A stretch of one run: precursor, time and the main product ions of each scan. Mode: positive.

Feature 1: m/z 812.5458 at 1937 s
171.097 8
199.160 6
207.886 36
227.185 9
255.200 61
605.686 49
627.667 100
628.498 3
714.723 20
725.661 54
753.575 4
754.563 5
794.580 7
795.684 10

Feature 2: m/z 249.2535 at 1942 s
118.145 28
123.090 5
132.118 100
133.132 2
176.128 4
205.206 2
231.275 11
232.196 3

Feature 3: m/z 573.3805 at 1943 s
202.159 24
221.149 10
311.275 13
453.310 16
461.401 36
471.312 9
475.523 10
488.427 9
499.581 11
513.446 46
515.543 37
537.621 10
555.493 100
556.526 23

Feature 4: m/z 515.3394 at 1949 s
347.139 5
385.191 4
403.202 23
441.254 32
459.264 100
497.316 4

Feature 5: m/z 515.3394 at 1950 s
441.342 18
459.327 100
497.405 10

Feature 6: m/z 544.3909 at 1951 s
383.440 14
425.669 17
457.325 97
458.729 14
468.402 12
485.376 17
486.408 12
488.444 23
508.434 25
509.446 25
515.579 12
525.695 23
526.631 100
527.464 75

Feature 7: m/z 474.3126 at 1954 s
325.344 23
331.233 3
362.336 5
417.256 5
418.312 74
457.398 100

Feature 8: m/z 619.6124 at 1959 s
184.008 8
293.360 4
310.342 100
442.278 4
515.564 4
531.465 8
545.516 5
557.713 4
559.450 14
561.622 12
563.094 5
573.598 4
601.581 32
602.499 7

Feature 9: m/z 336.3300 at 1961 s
109.131 3
111.124 9
175.219 4
178.187 13
192.249 11
210.247 3
220.238 9
221.171 3
248.313 9
251.305 4
278.247 4
301.241 9
318.337 100
319.305 37

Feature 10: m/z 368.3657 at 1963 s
295.321 8
323.399 3
326.402 4
340.362 100
341.083 4
350.331 24
351.243 3

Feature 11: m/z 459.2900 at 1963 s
346.163 3
347.165 3
402.226 32
403.230 100
441.255 2

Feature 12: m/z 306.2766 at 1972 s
162.162 18
176.129 7
183.209 6
203.240 6
221.266 10
227.178 7
243.200 6
246.281 5
248.124 9
250.183 31
264.320 12
284.181 15
288.340 100
289.200 35

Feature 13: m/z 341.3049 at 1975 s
81.075 9
83.085 7
95.079 17
97.108 17
109.088 17
111.089 12
123.061 15
137.098 13
151.089 7
165.112 5
249.230 14
267.255 53
285.269 100
323.285 8

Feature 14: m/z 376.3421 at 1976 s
151.126 7
152.039 6
165.146 6
250.195 9
302.188 7
316.234 9
318.329 5
320.303 11
330.345 6
340.136 12
341.260 16
348.106 8
358.280 81
359.226 100

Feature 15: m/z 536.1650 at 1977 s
149.044 62
167.055 18
221.083 11
223.063 9
225.042 9
239.094 8
281.050 60
299.061 100
326.965 7
341.017 7
344.975 31
359.028 14
363.336 4
415.035 20

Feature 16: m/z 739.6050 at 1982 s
399.326 8
451.378 6
455.291 33
609.356 5
641.680 5
663.785 7
665.508 7
679.488 5
680.489 7
681.525 7
703.627 100
707.691 7
721.528 52
722.569 7

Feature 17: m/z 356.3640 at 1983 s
90.055 3
97.101 5
100.075 16
268.299 4
282.315 6
285.009 7
286.008 19
287.006 4
295.299 68
296.330 14
310.310 9
310.346 25
326.341 3
338.341 100

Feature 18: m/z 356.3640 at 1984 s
268.165 2
310.379 16
311.356 5
321.306 2
328.390 3
338.391 100
339.300 10
340.165 2

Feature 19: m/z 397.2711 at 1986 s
123.044 19
137.076 18
151.191 21
323.195 32
337.372 20
338.205 17
341.254 52
351.391 16
354.402 46
355.359 29
360.442 21
378.428 56
379.311 100
380.327 20

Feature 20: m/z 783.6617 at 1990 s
146.981 31
178.971 3
184.073 100
185.076 13
207.998 3
299.310 3
578.519 13
599.497 3
600.501 19
724.493 8

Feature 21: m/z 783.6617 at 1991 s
184.094 11
600.673 15
686.804 12
695.372 5
697.511 5
707.344 7
723.728 23
724.628 100
725.647 13
726.575 5
740.016 5
747.599 9
765.627 32
766.570 8

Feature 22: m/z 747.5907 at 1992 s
406.391 15
407.370 100
408.355 16
463.397 15
481.447 26
629.754 13
729.592 12

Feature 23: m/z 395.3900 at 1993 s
109.087 39
111.098 24
123.130 35
125.096 19
137.107 28
151.134 56
165.143 36
179.174 25
193.204 39
233.235 23
339.191 17
351.313 20
359.415 66
377.414 100

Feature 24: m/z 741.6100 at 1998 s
440.440 7
457.326 11
459.304 9
607.689 6
643.692 7
667.534 5
681.670 12
682.582 8
685.624 5
703.688 7
706.701 100
723.612 23
724.634 16
741.606 32

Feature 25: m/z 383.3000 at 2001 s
95.084 1
106.891 1
109.100 1
121.038 1
127.111 1
172.112 1
183.176 1
183.795 1
261.156 1
320.032 1
341.359 1
354.372 10
355.375 14
383.301 100

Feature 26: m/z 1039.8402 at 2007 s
201.032 5
296.973 5
323.224 100
341.235 95
359.245 5
585.470 4
602.622 5
681.537 8
682.385 8
709.761 5
757.017 5
887.541 5
979.614 5

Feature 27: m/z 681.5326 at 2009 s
323.227 100
379.300 3
397.236 54
415.331 2
651.643 2
663.677 13

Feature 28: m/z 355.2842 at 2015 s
113.060 11
130.983 26
233.230 22
243.095 88
267.185 11
295.334 14
299.196 56
309.352 8
313.364 8
319.381 5
336.385 8
337.300 46
338.365 9
355.287 100

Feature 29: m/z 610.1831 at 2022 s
149.044 19
167.055 5
221.084 27
225.042 3
239.094 18
266.998 5
281.051 14
285.009 35
299.061 23
344.975 6
355.069 100
400.984 12
415.036 10
418.994 8

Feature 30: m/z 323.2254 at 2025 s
109.117 7
111.122 7
123.072 8
137.145 11
155.191 7
179.175 7
221.146 8
239.266 11
247.286 7
263.302 7
265.322 8
267.305 10
287.287 16
305.280 100

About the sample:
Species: Homo sapiens
MS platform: LTQ Orbitrap Velos
Preparation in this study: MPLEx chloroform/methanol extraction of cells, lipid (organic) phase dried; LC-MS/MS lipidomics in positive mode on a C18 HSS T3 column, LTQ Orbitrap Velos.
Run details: method: lipidomics LC-MS/MS, HSST3 column, positive mode; material: primary lung fibroblasts; time: 24 h; treatment: icMERS-CoV infection
Study: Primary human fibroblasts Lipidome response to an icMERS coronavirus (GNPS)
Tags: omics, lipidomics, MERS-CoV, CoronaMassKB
